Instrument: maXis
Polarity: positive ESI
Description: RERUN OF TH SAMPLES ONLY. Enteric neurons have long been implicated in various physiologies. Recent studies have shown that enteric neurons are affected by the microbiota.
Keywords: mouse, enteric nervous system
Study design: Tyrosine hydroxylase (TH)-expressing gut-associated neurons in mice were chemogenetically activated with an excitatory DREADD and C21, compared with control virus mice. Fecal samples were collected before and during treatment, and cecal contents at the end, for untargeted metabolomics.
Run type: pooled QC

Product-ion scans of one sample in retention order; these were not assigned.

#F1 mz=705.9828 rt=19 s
602.0209:16 603.0209:6 622.0315:20 644.0103:100 645.0112:10 685.9837:7 705.9817:36

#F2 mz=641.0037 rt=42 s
602.0242:100 603.0214:16 637.9995:14

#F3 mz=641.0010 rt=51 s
247.7306:23 542.0070:19 602.0219:100 622.0211:35

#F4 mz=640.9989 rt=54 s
477.9923:26 582.0193:27 602.0184:100 603.0236:23

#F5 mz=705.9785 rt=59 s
602.0256:27 622.0284:6 644.0112:100 645.0120:16 685.9639:5 705.9744:35

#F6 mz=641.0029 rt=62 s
538.0105:24 602.0239:100 622.0293:26

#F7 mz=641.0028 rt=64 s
582.0119:15 602.0252:100 622.0240:21

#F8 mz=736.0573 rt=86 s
115.0358:8 622.0263:16 644.0117:100 645.0172:11 697.9877:6

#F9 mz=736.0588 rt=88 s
115.0366:9 589.2046:3 622.0319:12 644.0090:100 645.0165:13

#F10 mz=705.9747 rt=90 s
84.9591:4 86.0984:8 582.0138:4 602.0187:15 603.0188:6 622.0333:5 644.0111:100 645.0195:11 705.9828:22

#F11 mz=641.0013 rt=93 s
602.0224:100 622.0334:31

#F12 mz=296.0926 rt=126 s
158.9304:6 194.9489:6 214.9184:8 228.1049:5 232.9245:9 236.0711:33 268.0592:11 296.0916:100
